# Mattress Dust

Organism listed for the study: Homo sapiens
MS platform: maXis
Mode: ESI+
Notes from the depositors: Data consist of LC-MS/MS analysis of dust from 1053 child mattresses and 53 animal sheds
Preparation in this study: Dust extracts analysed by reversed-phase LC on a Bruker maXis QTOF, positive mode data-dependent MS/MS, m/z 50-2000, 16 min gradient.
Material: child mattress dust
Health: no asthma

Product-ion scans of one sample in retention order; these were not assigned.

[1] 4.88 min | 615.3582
MZ|relative abundance
567.300|0.06
435.217|0.07
265.164|0.06
221.139|0.24
210.115|0.06
199.093|0.06
188.101|0.12
178.115|0.10
177.112|0.55
166.088|0.31
155.098|0.09
144.076|0.43
134.087|0.10
133.085|1.00
131.069|0.12
124.080|0.09
122.059|0.07
102.066|0.10

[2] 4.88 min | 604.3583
MZ|relative abundance
601.827|0.16
601.328|0.12
551.294|0.06
287.143|0.05
222.138|0.05
221.137|0.13
188.104|0.09
178.113|0.10
177.112|0.42
166.089|0.30
159.100|0.06
155.100|0.12
146.092|0.16
144.076|0.21
134.086|0.13
133.085|1.00
124.078|0.18
102.066|0.20

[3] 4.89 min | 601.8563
MZ|relative abundance
579.316|0.13
481.269|0.11
221.141|0.14
188.103|0.30
177.111|0.67
175.093|0.15
166.089|0.32
155.099|0.24
146.093|0.19
144.076|0.58
134.090|0.12
133.085|1.00
124.078|0.14
102.066|0.33

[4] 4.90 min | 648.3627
MZ|relative abundance
648.364|1.00
646.357|0.01
645.855|0.01
645.353|0.01
221.139|0.01
188.103|0.01
177.112|0.03
166.089|0.02
144.076|0.03
133.085|0.03

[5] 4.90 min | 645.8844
MZ|relative abundance
611.327|0.08
595.338|0.08
569.314|0.07
375.202|0.08
265.166|0.09
232.130|0.12
221.138|0.23
210.116|0.16
188.102|0.38
178.115|0.08
177.112|0.98
175.096|0.09
166.090|0.79
155.098|0.08
144.076|0.76
134.089|0.09
133.085|1.00
124.078|0.07

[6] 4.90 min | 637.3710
MZ|relative abundance
635.340|0.07
569.310|0.08
523.268|0.06
265.164|0.11
243.121|0.07
221.140|0.29
210.113|0.08
188.102|0.21
178.117|0.13
177.112|0.84
175.097|0.13
166.090|0.38
155.099|0.12
145.076|0.07
144.076|0.68
133.085|1.00
124.080|0.11
102.066|0.12

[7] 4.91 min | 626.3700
MZ|relative abundance
623.841|0.16
623.331|0.12
265.165|0.10
221.138|0.16
199.122|0.10
188.100|0.13
177.111|0.60
175.098|0.12
166.088|0.17
155.099|0.21
146.094|0.10
144.077|0.34
134.088|0.15
133.085|1.00
131.070|0.11
124.080|0.28
111.071|0.10
102.067|0.46

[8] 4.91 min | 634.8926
MZ|relative abundance
569.318|0.08
479.245|0.12
463.251|0.08
349.183|0.10
221.138|0.29
210.114|0.07
188.101|0.23
177.113|0.72
175.096|0.12
166.089|0.33
155.099|0.14
144.075|0.72
134.087|0.15
133.085|1.00
131.069|0.15
124.078|0.20
122.063|0.08
102.067|0.21

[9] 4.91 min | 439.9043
MZ|relative abundance
439.905|0.46
438.232|0.53
437.898|1.00
321.122|0.24
277.096|0.44
262.126|0.18
259.087|0.17
251.079|0.16
240.113|0.16
233.070|0.41
218.099|0.14
207.056|0.27
196.086|0.18
189.044|0.38
177.113|0.29
145.018|0.17
140.028|0.19
133.085|0.25

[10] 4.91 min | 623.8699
MZ|relative abundance
613.343|0.10
479.244|0.10
309.190|0.08
265.167|0.09
221.139|0.17
199.125|0.15
188.101|0.20
178.116|0.09
177.112|0.58
175.098|0.10
166.089|0.29
155.096|0.17
144.076|0.46
134.091|0.14
133.085|1.00
131.070|0.08
124.080|0.24
102.067|0.28

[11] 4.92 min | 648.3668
MZ|relative abundance
648.362|1.00
646.348|0.01
645.858|0.02
645.351|0.02
221.138|0.02
188.102|0.02
178.115|0.02
177.112|0.08
175.095|0.01
166.090|0.03
155.098|0.02
146.092|0.01
144.075|0.04
134.088|0.01
133.085|0.12
131.070|0.01
124.079|0.03
102.066|0.02

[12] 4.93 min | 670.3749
MZ|relative abundance
670.376|1.00
668.370|0.01
667.869|0.02
667.368|0.02
232.129|0.01
221.140|0.01
210.115|0.01
188.102|0.01
177.112|0.04
166.089|0.02
144.076|0.04
133.085|0.03

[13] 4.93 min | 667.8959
MZ|relative abundance
595.329|0.06
331.171|0.07
287.148|0.06
265.164|0.09
254.141|0.07
232.129|0.12
222.139|0.09
221.137|0.30
210.116|0.17
188.103|0.35
178.115|0.16
177.112|0.81
166.089|0.53
144.076|0.78
134.089|0.08
133.085|1.00
131.071|0.08
124.078|0.07

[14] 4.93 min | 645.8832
MZ|relative abundance
523.275|0.09
265.162|0.12
232.131|0.16
223.155|0.08
221.139|0.20
210.115|0.10
188.101|0.11
177.113|0.49
175.095|0.15
166.089|0.26
155.097|0.17
146.092|0.31
144.077|0.53
134.087|0.10
133.085|1.00
124.080|0.18
111.070|0.07
102.065|0.47

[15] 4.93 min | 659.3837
MZ|relative abundance
657.362|0.08
283.171|0.08
265.165|0.08
221.139|0.17
210.115|0.08
199.125|0.08
188.102|0.26
178.113|0.10
177.112|0.75
175.098|0.08
166.089|0.42
155.100|0.11
146.095|0.08
144.075|0.64
133.085|1.00
131.072|0.07
124.080|0.12
102.066|0.11

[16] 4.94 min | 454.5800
MZ|relative abundance
452.909|1.00
321.125|0.16
277.096|0.34
262.124|0.15
251.081|0.23
240.114|0.15
234.073|0.13
233.071|0.54
221.137|0.14
218.097|0.20
207.055|0.18
189.042|0.27
177.113|0.34
166.089|0.14
145.017|0.31
144.076|0.31
139.033|0.13
133.085|0.26

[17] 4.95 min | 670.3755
MZ|relative abundance
670.376|1.00
668.364|0.02
667.865|0.02
667.373|0.02
437.237|0.01
435.227|0.01
265.165|0.01
254.140|0.01
221.138|0.01
210.114|0.01
188.102|0.02
177.113|0.04
166.090|0.03
155.098|0.01
144.076|0.04
133.085|0.06
124.078|0.01
102.069|0.01

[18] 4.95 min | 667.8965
MZ|relative abundance
613.340|0.07
595.330|0.09
479.246|0.08
309.192|0.09
232.129|0.08
221.139|0.23
199.124|0.09
188.104|0.35
178.115|0.08
177.112|0.80
166.090|0.61
155.099|0.14
146.092|0.14
144.076|1.00
134.089|0.09
133.085|0.88
124.080|0.17
102.066|0.14

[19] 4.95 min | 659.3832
MZ|relative abundance
657.364|0.18
481.257|0.09
287.145|0.11
243.124|0.09
221.139|0.23
219.124|0.10
199.122|0.10
188.101|0.18
178.116|0.10
177.111|0.57
166.088|0.37
155.099|0.14
144.076|0.54
133.085|1.00
131.068|0.11
124.079|0.09
122.065|0.08
102.066|0.13

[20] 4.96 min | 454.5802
MZ|relative abundance
452.906|0.41
437.238|0.29
393.209|0.15
349.186|0.10
305.160|0.13
277.097|0.25
251.081|0.19
233.071|0.20
221.137|0.13
199.095|0.11
177.112|0.41
166.088|0.24
146.092|0.37
144.076|0.29
133.084|1.00
131.068|0.13
124.079|0.20
102.065|0.41

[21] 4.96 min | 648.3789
MZ|relative abundance
646.346|0.11
645.862|0.18
645.351|0.14
435.222|0.11
419.226|0.12
210.118|0.12
188.101|0.15
178.118|0.14
177.112|1.00
175.092|0.14
166.089|0.24
155.098|0.12
146.096|0.10
144.077|0.16
134.089|0.13
133.086|0.89
117.089|0.12
102.066|0.17

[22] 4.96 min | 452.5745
MZ|relative abundance
437.237|0.26
393.209|0.17
349.181|0.16
321.125|0.15
277.097|0.14
240.113|0.11
233.070|0.20
221.136|0.12
189.041|0.13
177.113|0.43
175.095|0.11
174.071|0.16
166.090|0.20
146.092|0.11
144.077|0.20
133.085|1.00
124.079|0.19
102.066|0.23

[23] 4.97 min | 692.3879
MZ|relative abundance
692.388|1.00
690.378|0.01
689.885|0.03
689.382|0.03
507.279|0.01
254.140|0.01
232.130|0.01
221.138|0.02
210.112|0.01
188.103|0.04
178.114|0.01
177.112|0.05
166.089|0.04
144.076|0.04
134.089|0.01
133.085|0.05
131.072|0.01

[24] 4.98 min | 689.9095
MZ|relative abundance
569.312|0.08
435.221|0.07
265.169|0.08
232.128|0.17
222.147|0.10
221.138|0.26
210.116|0.26
199.126|0.07
188.104|0.22
178.115|0.07
177.112|0.92
166.089|0.60
155.099|0.09
144.076|0.66
134.088|0.13
133.085|1.00
131.069|0.08
124.080|0.09

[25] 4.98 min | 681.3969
MZ|relative abundance
679.361|0.08
657.362|0.11
613.347|0.08
375.191|0.10
232.128|0.08
221.137|0.19
210.116|0.13
188.101|0.16
178.116|0.12
177.112|0.64
166.089|0.48
155.098|0.18
144.076|0.65
133.085|1.00
131.070|0.13
124.080|0.17
113.057|0.08
102.064|0.12

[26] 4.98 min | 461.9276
MZ|relative abundance
277.095|0.18
251.083|0.25
233.069|0.17
218.099|0.19
207.054|0.11
196.085|0.20
189.043|0.11
177.112|0.58
174.074|0.23
166.087|0.15
161.061|0.19
152.059|0.31
146.094|0.19
144.075|0.33
139.049|0.18
133.085|1.00
131.061|0.12
102.066|0.31

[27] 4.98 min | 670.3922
MZ|relative abundance
668.374|0.09
667.867|0.14
667.374|0.32
523.264|0.08
265.165|0.08
254.142|0.08
221.138|0.14
188.102|0.19
178.116|0.09
177.112|0.49
167.087|0.08
166.090|0.26
155.097|0.14
146.091|0.11
144.077|0.38
133.085|1.00
124.079|0.16
102.066|0.25

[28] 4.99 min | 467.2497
MZ|relative abundance
467.249|0.84
437.237|0.23
393.207|0.21
349.185|0.25
277.096|0.20
262.124|0.13
251.080|0.12
233.069|0.21
221.140|0.13
189.044|0.21
177.112|0.79
146.093|0.18
145.015|0.16
144.075|0.32
133.086|1.00
131.065|0.12
124.079|0.25
102.066|0.47

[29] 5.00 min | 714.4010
MZ|relative abundance
714.402|1.00
712.395|0.02
711.897|0.01
711.389|0.03
701.394|0.01
613.338|0.01
393.212|0.01
375.193|0.01
287.148|0.01
265.164|0.01
232.130|0.01
221.138|0.02
210.117|0.01
188.101|0.02
177.112|0.04
166.090|0.03
144.076|0.05
133.085|0.06

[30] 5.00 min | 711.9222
MZ|relative abundance
701.387|0.08
611.321|0.08
331.171|0.08
287.146|0.10
254.143|0.10
232.127|0.19
221.139|0.32
210.116|0.25
188.102|0.44
177.112|0.77
175.097|0.11
166.089|0.82
155.101|0.13
146.090|0.08
144.075|0.79
134.089|0.08
133.085|1.00
124.079|0.11

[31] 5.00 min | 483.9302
MZ|relative abundance
483.930|1.00
482.258|0.79
481.924|0.62
481.260|0.07
321.123|0.10
277.097|0.16
233.070|0.19
221.137|0.07
207.054|0.08
196.086|0.08
189.043|0.10
177.113|0.26
166.090|0.16
145.014|0.09
144.076|0.16
140.030|0.07
139.032|0.13
133.085|0.24

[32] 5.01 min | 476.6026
MZ|relative abundance
277.096|0.26
262.123|0.20
240.109|0.18
233.071|0.29
221.137|0.18
218.099|0.15
196.085|0.30
188.101|0.27
177.112|0.91
174.072|0.38
166.088|0.53
152.057|0.31
146.092|0.15
144.075|0.87
139.048|0.22
133.085|1.00
131.059|0.16
102.065|0.21

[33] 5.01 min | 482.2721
MZ|relative abundance
437.231|0.24
349.181|0.22
277.096|0.30
251.080|0.17
240.111|0.18
233.071|0.28
221.137|0.23
218.096|0.17
196.085|0.21
189.043|0.32
188.102|0.17
177.112|0.85
174.072|0.19
166.089|0.22
144.076|0.57
133.085|1.00
124.079|0.16
102.066|0.23

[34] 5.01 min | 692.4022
MZ|relative abundance
690.379|0.23
689.882|0.11
689.378|0.20
221.137|0.37
210.113|0.16
190.115|0.10
188.101|0.26
177.112|0.73
175.096|0.11
166.090|0.36
155.099|0.32
146.091|0.40
144.076|0.39
133.084|1.00
124.080|0.36
102.067|0.15

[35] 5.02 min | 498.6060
MZ|relative abundance
498.607|1.00
496.936|0.41
496.600|0.53
482.259|0.04
321.124|0.04
277.098|0.09
251.082|0.04
233.071|0.12
218.099|0.06
196.083|0.05
189.043|0.06
188.102|0.05
183.057|0.04
177.112|0.15
166.089|0.09
144.076|0.13
139.032|0.06
133.085|0.14

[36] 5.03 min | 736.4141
MZ|relative abundance
736.415|1.00
734.415|0.02
733.910|0.03
733.406|0.04
701.392|0.01
287.145|0.01
265.164|0.01
254.141|0.01
243.122|0.01
232.129|0.02
221.139|0.02
210.116|0.02
188.103|0.03
178.118|0.01
177.112|0.05
166.089|0.04
144.076|0.06
133.086|0.06

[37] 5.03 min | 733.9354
MZ|relative abundance
375.198|0.10
276.153|0.14
265.164|0.15
254.141|0.15
243.119|0.08
232.129|0.19
222.140|0.10
221.137|0.32
210.117|0.16
188.102|0.51
178.115|0.13
177.112|0.81
166.090|0.60
155.098|0.08
146.092|0.08
144.076|0.90
133.085|1.00
131.070|0.11

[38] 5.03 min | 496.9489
MZ|relative abundance
482.263|0.27
277.098|0.56
240.111|0.23
233.069|0.80
221.139|0.43
218.100|0.24
196.085|0.28
189.043|0.31
188.104|0.35
177.112|1.00
166.090|0.56
161.044|0.25
152.059|0.26
144.076|0.93
139.030|0.30
133.086|0.89

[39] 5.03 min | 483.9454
MZ|relative abundance
482.260|0.37
481.924|0.30
481.257|0.12
437.237|0.20
393.210|0.15
349.185|0.15
233.066|0.14
221.138|0.21
178.118|0.15
177.112|0.79
166.088|0.36
155.099|0.13
146.093|0.18
144.076|0.45
134.088|0.10
133.085|1.00
124.078|0.20
102.066|0.35

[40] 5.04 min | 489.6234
MZ|relative abundance
331.175|0.16
261.132|0.12
233.071|0.13
221.138|0.18
218.099|0.15
210.116|0.12
196.084|0.24
188.103|0.25
177.112|0.84
174.072|0.30
166.089|0.43
152.059|0.32
144.076|0.57
139.050|0.13
134.089|0.13
133.085|1.00
131.059|0.19
102.066|0.12

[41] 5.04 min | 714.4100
MZ|relative abundance
714.401|1.00
711.885|0.02
711.400|0.07
265.166|0.03
254.136|0.02
232.129|0.03
221.139|0.04
199.124|0.04
188.102|0.05
178.116|0.02
177.113|0.15
166.090|0.07
155.095|0.07
146.092|0.04
144.075|0.10
133.085|0.18
124.078|0.04
102.066|0.04

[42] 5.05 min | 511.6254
MZ|relative abundance
481.260|0.27
277.095|0.32
251.081|0.27
240.112|0.25
233.070|0.54
221.138|0.27
210.113|0.25
196.085|0.32
189.044|0.28
188.103|0.30
177.112|1.00
174.072|0.24
166.090|0.54
145.016|0.22
144.076|0.98
133.085|0.92

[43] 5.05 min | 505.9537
MZ|relative abundance
393.208|0.18
277.097|0.15
265.165|0.14
262.128|0.14
233.070|0.22
221.138|0.38
210.114|0.19
196.085|0.31
188.103|0.27
177.112|0.87
174.072|0.38
166.088|0.55
152.059|0.43
144.076|0.97
137.063|0.16
133.086|1.00
131.060|0.25
124.078|0.16

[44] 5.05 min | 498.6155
MZ|relative abundance
496.934|0.49
496.600|0.44
481.263|0.12
437.238|0.17
393.213|0.15
349.181|0.14
277.098|0.12
233.069|0.12
221.137|0.21
177.112|0.84
168.106|0.10
166.089|0.18
146.094|0.18
144.076|0.39
134.087|0.10
133.085|1.00
124.079|0.31
102.066|0.27

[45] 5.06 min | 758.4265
MZ|relative abundance
758.428|1.00
756.425|0.02
755.914|0.03
755.420|0.04
611.315|0.01
375.199|0.01
265.165|0.01
254.138|0.01
232.128|0.01
221.138|0.02
210.116|0.02
188.101|0.04
177.111|0.07
166.088|0.06
144.076|0.07
134.088|0.01
133.086|0.08
131.069|0.01

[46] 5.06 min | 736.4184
MZ|relative abundance
736.414|1.00
734.419|0.03
733.904|0.03
733.397|0.02
221.138|0.05
199.123|0.02
188.103|0.05
177.111|0.16
168.110|0.02
166.090|0.12
155.096|0.02
146.092|0.06
144.077|0.07
134.088|0.02
133.085|0.21
124.079|0.04
117.088|0.02
102.065|0.05

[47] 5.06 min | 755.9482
MZ|relative abundance
701.388|0.09
463.257|0.08
309.186|0.08
287.144|0.08
276.153|0.09
232.130|0.11
221.138|0.32
210.115|0.19
199.122|0.11
188.103|0.51
177.112|0.88
175.096|0.11
166.089|0.68
155.099|0.10
144.077|0.83
134.087|0.13
133.085|1.00
102.066|0.09

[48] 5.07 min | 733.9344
MZ|relative abundance
701.402|0.09
347.176|0.15
265.158|0.13
254.141|0.09
232.131|0.13
221.138|0.23
210.114|0.19
188.104|0.36
177.111|0.57
166.088|0.36
155.100|0.34
146.093|0.12
144.076|0.47
133.085|1.00
131.071|0.09
124.080|0.17
117.095|0.15
102.066|0.16

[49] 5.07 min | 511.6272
MZ|relative abundance
481.264|0.19
437.237|0.11
393.208|0.14
277.096|0.12
262.126|0.09
251.080|0.09
233.070|0.11
221.139|0.18
188.102|0.14
177.112|0.77
174.073|0.10
166.089|0.20
146.092|0.10
144.076|0.44
134.089|0.10
133.085|1.00
124.080|0.18
102.066|0.21

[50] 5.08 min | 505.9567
MZ|relative abundance
262.123|0.10
233.069|0.12
221.139|0.16
196.086|0.14
188.102|0.10
178.114|0.10
177.113|0.46
174.072|0.18
166.091|0.18
152.058|0.13
146.092|0.18
144.075|0.31
137.062|0.09
133.085|1.00
131.059|0.10
124.080|0.30
111.072|0.13
102.066|0.29

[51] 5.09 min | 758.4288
MZ|relative abundance
758.425|1.00
756.446|0.05
755.916|0.09
755.418|0.05
713.946|0.03
699.365|0.02
232.129|0.02
221.137|0.04
188.102|0.08
177.112|0.15
175.095|0.02
166.089|0.07
155.098|0.04
144.075|0.09
134.090|0.03
133.084|0.21
124.078|0.06
102.067|0.05

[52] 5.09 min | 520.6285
MZ|relative abundance
437.234|0.14
277.096|0.12
233.070|0.16
221.140|0.22
210.115|0.20
196.086|0.16
188.101|0.18
177.112|0.66
174.072|0.18
166.089|0.42
155.098|0.15
152.057|0.12
144.077|0.55
137.062|0.16
133.086|1.00
131.059|0.14
124.079|0.22
102.067|0.21

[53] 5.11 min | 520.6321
MZ|relative abundance
419.220|0.09
375.200|0.07
221.139|0.15
210.115|0.07
196.086|0.10
188.101|0.15
177.112|0.57
174.072|0.10
166.089|0.18
155.098|0.14
152.060|0.09
146.094|0.08
144.076|0.42
133.085|1.00
124.080|0.21
117.092|0.08
111.069|0.07
102.066|0.46

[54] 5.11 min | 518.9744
MZ|relative abundance
515.274|0.06
262.126|0.05
251.077|0.08
221.137|0.17
210.120|0.06
188.102|0.10
177.112|0.50
175.097|0.06
174.072|0.09
166.089|0.16
155.097|0.22
146.092|0.08
144.075|0.23
139.049|0.09
134.090|0.05
133.086|1.00
124.079|0.37
102.066|0.37

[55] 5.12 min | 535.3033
MZ|relative abundance
393.206|0.10
277.095|0.10
233.069|0.13
221.137|0.26
210.116|0.12
196.086|0.13
188.101|0.30
177.112|0.67
174.071|0.20
166.088|0.49
152.058|0.17
146.092|0.13
144.076|0.69
139.051|0.12
133.085|1.00
131.062|0.12
124.079|0.12
102.066|0.16

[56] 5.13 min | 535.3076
MZ|relative abundance
479.242|0.07
232.124|0.08
221.138|0.15
210.115|0.07
199.093|0.08
188.103|0.10
177.112|0.76
175.094|0.07
174.073|0.12
166.089|0.27
155.098|0.12
152.060|0.08
146.093|0.11
144.076|0.34
134.089|0.12
133.085|1.00
124.080|0.27
102.066|0.50

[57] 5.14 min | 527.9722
MZ|relative abundance
526.284|0.50
525.952|0.42
481.259|0.16
393.211|0.16
233.070|0.21
221.138|0.21
188.101|0.29
177.111|0.75
168.105|0.11
166.090|0.32
155.099|0.14
146.094|0.22
144.076|0.43
139.029|0.11
134.086|0.13
133.085|1.00
124.077|0.28
102.066|0.38

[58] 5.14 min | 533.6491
MZ|relative abundance
254.145|0.07
232.127|0.07
221.138|0.13
199.094|0.10
188.102|0.13
178.116|0.08
177.112|0.55
174.073|0.09
166.089|0.18
155.097|0.14
146.093|0.18
144.075|0.25
139.031|0.09
133.085|1.00
131.065|0.08
124.078|0.40
117.091|0.08
102.065|0.46

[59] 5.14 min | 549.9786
MZ|relative abundance
481.264|0.13
265.163|0.13
243.119|0.11
232.128|0.11
221.135|0.25
196.086|0.18
188.103|0.20
177.112|0.75
174.072|0.11
166.088|0.43
155.098|0.11
152.060|0.12
146.092|0.15
144.076|0.76
133.085|1.00
131.059|0.15
124.079|0.26
102.066|0.14

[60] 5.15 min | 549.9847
MZ|relative abundance
463.257|0.11
277.096|0.09
221.139|0.22
210.117|0.09
196.086|0.10
188.102|0.15
178.116|0.12
177.112|0.82
174.073|0.24
166.089|0.33
155.098|0.23
146.093|0.26
144.076|0.50
139.032|0.13
134.087|0.11
133.086|1.00
124.079|0.22
102.066|0.49

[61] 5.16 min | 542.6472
MZ|relative abundance
540.963|0.32
540.626|0.23
525.288|0.08
481.265|0.14
437.233|0.15
419.229|0.10
349.177|0.12
265.166|0.10
221.138|0.12
210.114|0.09
188.104|0.09
177.113|0.61
166.089|0.16
146.092|0.16
144.076|0.45
133.085|1.00
124.080|0.14
102.066|0.17

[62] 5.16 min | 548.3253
MZ|relative abundance
347.165|0.09
240.113|0.10
232.125|0.09
221.140|0.20
210.113|0.10
196.087|0.09
188.101|0.17
178.115|0.10
177.112|0.75
174.074|0.15
166.088|0.19
155.098|0.12
146.091|0.17
144.076|0.23
133.086|1.00
124.079|0.29
117.091|0.09
102.065|0.35

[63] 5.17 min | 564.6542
MZ|relative abundance
479.241|0.10
277.096|0.15
233.069|0.16
221.139|0.20
188.103|0.33
177.112|0.85
174.072|0.15
166.089|0.45
155.099|0.11
152.058|0.10
146.092|0.14
144.076|0.74
139.050|0.10
137.063|0.14
133.085|1.00
131.060|0.15
124.080|0.18
102.067|0.28

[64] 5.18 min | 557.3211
MZ|relative abundance
555.638|0.38
555.298|0.50
525.286|0.14
481.261|0.16
393.211|0.17
349.181|0.11
233.066|0.14
232.127|0.10
221.139|0.16
188.100|0.23
177.112|0.57
168.105|0.14
166.090|0.46
146.093|0.15
144.076|0.63
133.085|1.00
124.080|0.24
102.066|0.20

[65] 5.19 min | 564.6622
MZ|relative abundance
233.069|0.07
221.137|0.19
210.114|0.07
188.101|0.14
178.113|0.13
177.110|0.53
175.094|0.06
174.073|0.06
166.090|0.17
155.098|0.07
152.057|0.06
146.094|0.15
144.075|0.23
133.085|1.00
131.065|0.09
126.023|0.06
124.079|0.19
102.066|0.35

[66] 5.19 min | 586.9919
MZ|relative abundance
586.992|1.00
585.320|0.15
584.985|0.21
584.651|0.19
481.250|0.03
479.242|0.03
232.127|0.03
221.138|0.05
210.117|0.06
188.102|0.06
177.112|0.19
166.090|0.10
155.097|0.04
146.094|0.03
144.076|0.20
134.091|0.03
133.085|0.17
102.066|0.03

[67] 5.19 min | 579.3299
MZ|relative abundance
579.334|0.27
551.305|0.12
375.202|0.11
221.139|0.19
218.098|0.12
210.115|0.19
188.103|0.20
177.112|0.93
174.072|0.18
166.089|0.31
146.093|0.14
144.075|0.77
139.032|0.13
137.062|0.10
133.085|1.00
124.079|0.26
117.090|0.11
102.066|0.28

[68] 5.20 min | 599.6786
MZ|relative abundance
569.305|0.18
437.242|0.14
287.146|0.14
265.165|0.12
232.128|0.23
221.139|0.26
210.115|0.26
188.103|0.62
177.112|0.78
166.089|0.85
144.076|0.90
133.085|1.00

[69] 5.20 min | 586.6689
MZ|relative abundance
584.985|0.55
584.651|0.41
481.267|0.15
437.233|0.11
375.196|0.13
221.139|0.23
210.116|0.16
188.102|0.20
177.111|0.75
166.089|0.34
155.097|0.14
146.093|0.20
144.075|0.61
134.088|0.12
133.085|1.00
124.080|0.30
117.090|0.11
102.066|0.25

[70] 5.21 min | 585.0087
MZ|relative abundance
569.315|0.11
481.259|0.12
419.228|0.11
393.207|0.14
265.165|0.12
232.128|0.14
221.137|0.22
210.113|0.15
188.102|0.16
177.112|0.86
168.104|0.11
166.089|0.36
155.099|0.19
146.094|0.24
144.076|0.71
133.085|1.00
124.079|0.27
102.066|0.34

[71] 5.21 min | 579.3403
MZ|relative abundance
579.333|0.33
567.300|0.08
507.317|0.10
437.234|0.11
419.223|0.08
375.189|0.08
221.138|0.15
210.116|0.11
188.102|0.16
178.114|0.10
177.112|0.47
166.089|0.20
155.100|0.11
146.094|0.26
144.075|0.28
133.085|1.00
124.079|0.29
102.067|0.25

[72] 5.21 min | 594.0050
MZ|relative abundance
569.313|0.10
233.065|0.11
222.138|0.10
221.138|0.27
210.115|0.19
199.092|0.12
188.102|0.34
178.114|0.10
177.112|0.76
174.072|0.14
166.089|0.53
155.097|0.12
146.093|0.18
144.076|0.76
133.086|1.00
131.066|0.12
124.079|0.24
102.066|0.24

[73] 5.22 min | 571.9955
MZ|relative abundance
570.311|1.00
569.979|0.54
569.308|0.22
551.320|0.16
331.177|0.17
254.142|0.21
221.140|0.36
210.117|0.18
189.047|0.15
188.102|0.25
183.056|0.15
177.112|0.61
166.089|0.35
144.076|0.49
134.089|0.22
133.085|0.93
124.077|0.18
102.066|0.31

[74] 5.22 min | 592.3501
MZ|relative abundance
569.305|0.08
437.239|0.10
331.172|0.08
221.138|0.12
210.116|0.16
196.086|0.10
188.103|0.19
178.114|0.08
177.112|0.69
166.090|0.30
155.098|0.19
146.094|0.18
144.076|0.55
139.031|0.08
133.086|1.00
131.059|0.09
124.079|0.28
102.067|0.22
